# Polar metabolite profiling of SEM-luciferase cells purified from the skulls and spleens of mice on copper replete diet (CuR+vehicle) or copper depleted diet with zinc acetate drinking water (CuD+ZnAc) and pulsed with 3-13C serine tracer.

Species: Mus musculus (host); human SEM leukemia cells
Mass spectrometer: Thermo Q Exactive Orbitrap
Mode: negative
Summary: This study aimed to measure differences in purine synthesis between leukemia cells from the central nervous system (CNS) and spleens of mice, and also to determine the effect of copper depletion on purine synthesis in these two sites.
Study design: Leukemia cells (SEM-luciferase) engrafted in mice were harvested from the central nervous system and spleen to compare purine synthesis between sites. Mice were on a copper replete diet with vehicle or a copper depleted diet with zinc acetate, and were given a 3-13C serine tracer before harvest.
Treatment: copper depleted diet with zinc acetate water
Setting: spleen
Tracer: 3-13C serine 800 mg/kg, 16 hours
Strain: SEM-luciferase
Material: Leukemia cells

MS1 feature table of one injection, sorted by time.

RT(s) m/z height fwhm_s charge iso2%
140 177.031 3.4e5 18 - -
140 262.975 3.3e5 12 - -
140 86.025 3.2e5 35 - -
140 153.980 2.6e5 14 - -
141 468.954 1.3e6 27 - -
141 504.986 7.9e5 10 - -
141 133.017 4.3e5 15 - -
141 199.077 3.2e5 12 - -
141 740.527 3.1e5 18 - -
141 185.987 2.4e5 8 - -
141 312.997 2.1e5 8 - -
142 348.979 5.7e5 20 - -
142 149.994 5.7e5 15 - -
142 337.013 3.8e5 14 - -
143 182.987 1.1e6 12 - -
143 364.062 6.7e5 17 - -
143 71.889 3.9e5 28 - -
143 668.970 3.6e5 14 - -
145 71.890 6.0e5 27 - -
145 849.007 5.0e5 10 - -
145 187.098 4.8e5 37 - -
145 748.534 4.3e5 25 - -
145 704.000 4.2e5 17 - -
145 605.971 3.9e5 8 - -
145 184.968 3.7e5 14 - -
145 138.990 3.2e5 18 - -
145 398.971 2.5e5 8 - -
145 341.207 2.2e5 10 - -
146 137.025 9.0e5 15 - -
146 151.040 6.0e5 15 - -
146 325.168 3.7e5 8 - -
146 135.045 3.3e5 25 - -
146 279.161 3.2e5 10 - -
146 389.988 3.1e5 13 - -
146 426.955 3.0e5 9 - -
146 253.218 2.6e5 23 - -
147 135.030 1.6e6 59 - -
147 407.003 1.5e6 17 - -
147 129.031 5.3e5 41 - -
147 161.009 4.4e5 10 - -
147 131.072 4.2e5 28 - -
147 239.130 4.2e5 12 - -
147 316.012 3.5e5 20 - -
147 132.930 2.9e5 17 - -
147 144.976 2.9e5 8 - -
147 289.030 2.5e5 7 - -
148 147.057 7.0e5 10 - -
148 210.023 2.9e5 16 - -
149 178.984 1.4e6 24 - -
149 101.061 1.2e6 18 - -
149 178.982 7.7e5 28 - -
149 415.009 7.6e5 18 - -
149 143.072 4.9e5 29 - -
149 150.998 4.7e5 23 - -
149 236.106 3.2e5 20 - -
149 253.145 3.0e5 13 - -
149 549.174 3.0e5 8 - -
149 313.239 2.6e5 10 - -
150 413.943 1.6e6 18 - -
150 310.004 8.3e5 14 - -
150 149.001 6.3e5 14 - -
150 179.057 5.5e5 38 - -
150 133.017 5.3e5 7 - -
150 178.051 4.7e5 16 - -
150 108.022 3.9e5 12 - -
150 293.140 3.5e5 18 - -
150 183.984 2.8e5 12 - -
151 178.999 1.1e6 30 - -
151 179.003 6.8e5 22 - -
151 370.974 4.7e5 24 - -
151 139.007 3.7e5 12 - -
151 408.006 2.8e5 16 - -
153 397.948 2.6e6 21 - -
153 180.996 1.0e6 22 - -
153 148.024 9.5e5 39 - -
153 277.145 4.8e5 12 - -
153 399.944 4.1e5 15 - -
153 113.025 4.0e5 23 - -
153 85.030 3.6e5 47 - -
153 126.905 3.2e5 15 - -
153 469.957 3.1e5 16 - -
153 241.073 3.0e5 6 - -
154 179.992 1.3e6 39 - -
154 151.006 1.1e6 35 - -
154 85.004 9.0e5 14 - -
154 186.114 8.7e5 20 - -
154 384.964 6.7e5 12 - -
154 284.957 5.2e5 17 - -
154 173.018 4.6e5 31 - -
154 115.040 3.8e5 39 - -
155 91.022 1.4e6 12 - -
155 224.987 7.3e5 25 - -
155 223.980 5.6e5 31 - -
155 91.030 3.7e5 43 - -
155 337.312 3.0e5 7 - -
155 145.051 2.8e5 14 - -
156 368.967 7.4e5 9 - -
156 533.993 7.2e5 15 - -
156 148.988 4.7e5 9 - -
156 213.013 3.5e5 14 - -
156 72.993 2.8e5 18 - -
157 148.998 1.2e6 7 - -
157 322.981 1.0e6 18 - -
157 127.077 3.1e5 33 - -
158 490.882 1.2e6 44 - -
158 392.987 1.0e6 20 - -
158 165.997 9.3e5 40 - -
158 200.966 4.0e5 6 - -
158 289.030 3.9e5 8 - -
158 196.007 3.9e5 29 - -
158 178.930 3.4e5 9 - -
160 83.014 3.1e6 9 - -
160 244.946 5.5e5 14 - -
160 322.908 4.6e5 28 - -
161 442.933 1.1e6 14 - -
161 346.052 4.4e5 13 - -
161 133.995 4.0e5 32 - -
162 179.001 1.7e6 37 - -
162 200.003 6.9e5 16 - -
162 172.958 4.7e5 6 - -
162 132.987 4.1e5 13 - -
163 462.901 6.1e5 9 - -
163 133.017 5.9e5 15 - -
163 213.982 4.2e5 7 - -
164 120.009 2.1e6 46 - -
164 96.999 1.5e6 35 - -
164 216.934 1.2e6 22 - -
164 221.022 9.3e5 23 - -
164 135.003 9.2e5 35 - -
164 129.056 7.8e5 22 - -
165 260.923 3.0e6 21 - -
165 166.985 2.2e6 41 - -
165 480.892 7.7e5 15 - -
166 263.955 7.4e5 13 - -
166 137.036 7.1e5 41 - -
166 170.010 5.4e5 10 - -
166 307.962 4.7e5 12 - -
166 95.992 4.6e5 14 - -
168 287.998 1.9e6 20 - -
168 177.997 8.6e5 15 - -
168 94.996 8.0e5 9 - -
168 431.933 4.5e5 7 - -
169 448.920 3.0e6 17 - -
169 139.981 1.8e6 7 - -
169 110.994 1.7e6 6 - -
169 379.992 1.3e6 13 - -
169 153.989 9.8e5 9 - -
169 179.976 8.3e5 16 - -
169 81.988 6.9e5 14 - -
169 123.990 5.1e5 5 - -
170 291.950 1.7e6 13 - -
170 83.991 1.4e6 16 - -
170 404.930 1.3e6 8 - -
170 488.913 9.1e5 8 - -
170 876.869 8.3e5 9 - -
170 194.007 5.4e5 8 - -
171 199.949 2.2e6 17 - -
171 168.967 2.1e6 28 - -
171 187.949 2.0e6 15 - -
171 276.981 1.2e6 13 - -
171 213.963 1.1e6 9 - -
171 152.983 9.6e5 9 - -
171 127.981 8.1e5 11 - -
171 89.999 7.9e5 14 - -
171 81.976 7.0e5 12 - -
172 150.986 3.0e6 23 - -
172 335.948 1.4e6 8 - -
172 114.936 1.2e6 7 - -
172 140.972 7.7e5 12 - -
172 202.952 6.0e5 9 - -
173 146.926 2.5e6 13 - -
173 190.970 2.2e6 13 - -
173 302.967 2.1e6 15 - -
173 143.959 1.7e6 15 - -
173 127.968 1.1e6 11 - -
173 308.960 1.1e6 8 - -
173 214.833 9.0e5 6 - -
175 123.902 3.2e6 13 - -
175 139.964 2.9e6 15 - -
175 156.966 2.8e6 26 - -
175 132.930 2.7e6 10 - -
175 290.980 2.7e6 23 - -
175 430.929 2.6e6 16 - -
175 155.963 1.7e6 20 - -
175 286.920 1.0e6 9 - -
175 151.052 8.8e5 10 - -
175 106.736 8.1e5 14 - -
175 100.953 7.9e5 10 - -
176 185.961 2.5e6 17 - -
176 844.897 2.2e6 15 - -
177 111.986 2.6e6 33 - -
177 105.022 2.6e6 30 - -
177 258.091 2.1e6 8 - -
177 79.019 1.7e6 21 - -
177 214.996 1.6e6 6 - -
177 151.994 1.5e6 8 - -
177 80.981 1.4e6 15 - -
177 855.889 1.2e6 15 - -
178 116.964 1.6e6 18 - -
178 125.978 1.6e6 7 - -
178 184.979 1.5e6 6 - -
178 619.960 1.5e6 9 - -
178 322.981 1.2e6 7 - -
180 394.756 2.2e6 9 - -
180 261.990 1.9e6 8 - -
180 156.001 1.2e6 6 - -
181 263.973 1.9e6 10 - -
184 258.012 2.2e6 10 - -
184 233.987 2.0e6 13 - -
186 214.996 2.6e6 6 - -
187 229.016 2.7e6 24 - -
187 261.990 2.7e6 7 - -
187 220.974 2.5e6 14 - -
187 241.974 2.4e6 15 - -
187 247.978 1.8e6 10 - -
188 174.015 1.9e6 9 - -
188 140.051 1.7e6 11 - -
189 147.015 2.4e6 9 - -
191 198.986 2.3e6 21 - -
192 91.717 2.9e6 40 - -
193 189.979 3.2e6 17 - -
193 146.007 2.2e6 10 - -
195 205.982 2.8e6 9 - -
195 230.995 2.3e6 23 - -
196 78.906 2.0e6 15 - -
197 168.046 2.9e6 22 - -
201 98.991 3.1e6 47 - -
202 95.014 2.6e6 20 - -
204 111.991 3.0e6 39 - -
204 140.990 2.7e6 15 - -
204 199.991 2.6e6 24 - -
207 214.996 2.6e6 13 - -
208 228.008 3.1e6 89 - -
208 178.988 2.5e6 39 - -
209 152.993 3.0e6 11 - -
210 84.975 3.2e6 75 - -
211 201.997 2.4e6 34 - -
211 128.036 2.0e6 7 - -
212 189.979 3.1e6 28 - -
214 232.986 3.0e6 46 - -
214 105.022 2.5e6 16 - -
215 111.986 2.3e6 17 - -
216 310.978 2.8e6 14 - -
217 219.983 3.2e6 70 - -
217 147.015 2.1e6 16 - -
218 198.986 2.9e6 14 - -
219 247.978 3.0e6 43 - -
219 205.982 2.7e6 15 - -
219 156.001 2.7e6 32 - -
220 220.974 3.2e6 20 - -
220 176.018 2.5e6 10 - -
222 176.984 3.0e6 45 - -
223 214.995 2.4e6 15 - -
225 153.989 3.1e6 36 - -
226 139.023 3.1e6 57 - -
230 169.988 3.1e6 7 - -
232 261.991 2.8e6 6 - -
232 175.025 2.3e6 9 - -
233 88.107 2.7e6 17 - -
234 92.998 2.7e6 9 - -
237 138.968 2.5e6 18 - -
238 217.982 2.7e6 10 - -
239 78.906 2.3e6 77 - -
241 140.990 2.9e6 33 - -
243 229.016 3.1e6 6 - -
245 153.989 2.5e6 12 - -
245 201.997 2.0e6 13 - -
248 277.990 2.8e6 7 - -
249 139.023 3.2e6 45 - -
249 176.984 3.0e6 12 - -
249 84.975 2.7e6 20 - -
250 230.995 2.5e6 44 - -
250 174.015 2.2e6 16 - -
253 154.994 3.1e6 25 - -
255 111.986 2.7e6 10 - -
255 228.951 2.5e6 12 - -
255 98.991 2.4e6 8 - -
255 176.018 2.2e6 8 - -
255 263.972 2.0e6 15 - -
257 109.983 2.5e6 12 - -
261 247.978 2.4e6 7 - -
263 201.997 2.1e6 9 - -
264 212.018 3.1e6 18 - -
265 241.975 3.1e6 22 - -
265 194.012 2.6e6 30 - -
268 88.108 2.8e6 23 - -
269 141.985 2.8e6 14 - -
269 262.989 2.7e6 8 - -
269 138.968 2.6e6 10 - -
271 156.001 2.9e6 10 - -
271 154.994 2.7e6 13 - -
271 84.975 2.5e6 14 - -
272 140.990 2.5e6 18 - -
273 156.996 2.4e6 13 - -
273 220.974 2.3e6 15 - -
275 214.996 2.7e6 22 - -
275 176.018 2.3e6 21 - -
275 217.982 2.2e6 13 - -
277 243.985 3.1e6 21 - -
277 91.717 2.3e6 15 - -
277 422.997 2.1e6 12 - -
277 201.997 2.1e6 14 - -
278 382.966 3.0e6 9 - -
278 259.963 2.7e6 21 - -
278 150.002 1.9e6 13 - -
278 105.020 1.6e6 23 - -
279 292.965 3.1e6 5 - -
279 814.923 3.1e6 26 - -
279 721.161 2.8e6 3 - -
279 167.005 2.8e6 12 - -
279 142.963 2.6e6 8 - -
279 198.015 1.8e6 18 - -
279 343.968 1.7e6 10 - -
279 109.983 1.6e6 12 - -
280 228.951 3.1e6 9 - -
280 136.004 1.1e6 6 - -
281 262.984 2.6e6 9 - -
281 394.924 2.2e6 60 - -
281 257.873 2.1e6 31 - -
281 338.958 2.0e6 20 - -
281 173.026 1.9e6 8 - -
281 257.948 1.6e6 8 - -
283 130.088 3.2e6 14 - -
283 94.981 2.3e6 16 - -
283 395.175 2.1e6 14 - -
283 257.956 1.9e6 10 - -
283 219.983 1.5e6 16 - -
284 428.933 3.1e6 44 - -
284 594.980 2.9e6 9 - -
284 170.992 1.6e6 16 - -
284 138.968 1.2e6 17 - -
285 822.914 1.9e6 42 - -
285 199.991 9.7e5 6 - -
286 180.988 1.3e6 15 - -
287 297.154 2.4e6 18 - -
287 222.982 2.1e6 32 - -
288 197.983 1.7e6 12 - -
289 294.994 1.1e6 17 - -
291 335.018 2.2e6 26 - -
291 380.988 1.3e6 5 - -
291 492.933 1.1e6 15 - -
291 88.988 9.7e5 14 - -
292 205.160 1.7e6 10 - -
292 396.998 9.9e5 18 - -
293 707.145 1.9e6 26 - -
294 316.041 1.1e6 40 - -
294 157.124 1.1e6 9 - -
294 156.996 1.0e6 14 - -
294 277.990 8.2e5 6 - -
295 138.002 2.8e6 25 - -
295 395.181 1.8e6 35 - -
295 95.014 8.5e5 14 - -
295 221.082 6.7e5 8 - -
296 196.041 9.8e5 20 - -
298 307.005 1.7e6 13 - -
298 203.083 1.2e6 9 - -
299 262.989 1.2e6 45 - -
299 154.004 1.1e6 8 - -
300 293.177 1.6e6 32 - -
300 232.986 9.6e5 10 - -
300 185.987 9.1e5 12 - -
300 228.008 8.3e5 14 - -
300 130.023 7.6e5 12 - -
300 75.009 5.0e5 12 - -
301 380.988 1.0e6 7 - -
301 92.998 8.1e5 10 - -
302 372.958 1.7e6 30 - -
302 148.044 7.6e5 18 - -
302 154.981 6.0e5 20 - -
303 154.058 2.8e6 14 - -
303 791.018 2.1e6 18 - -
303 417.951 1.6e6 51 - -
303 394.916 1.4e6 16 - -
303 257.956 1.4e6 15 - -
303 142.963 1.1e6 20 - -
303 230.995 1.0e6 18 - -
303 217.020 9.2e5 16 - -
303 88.107 8.2e5 12 - -
303 815.924 7.4e5 39 - -
303 174.015 6.2e5 12 - -
304 394.759 1.5e6 30 - -
304 197.983 1.1e6 13 - -
304 261.990 8.2e5 18 - -
304 168.046 8.2e5 6 - -
304 205.982 4.9e5 8 - -
306 98.991 6.4e5 15 - -
306 144.030 5.1e5 15 - -
307 593.984 9.2e5 21 - -
307 91.717 8.7e5 44 - -
307 310.978 6.5e5 8 - -
307 168.013 6.0e5 13 - -
308 178.988 8.1e5 17 - -
308 180.988 7.6e5 24 - -
308 722.164 7.3e5 12 - -
309 136.041 1.0e6 50 - -
309 85.004 7.8e5 18 - -
310 84.332 4.5e5 10 - -
311 134.047 7.6e5 14 - -
311 205.160 6.9e5 16 - -
313 159.030 2.6e6 23 - -
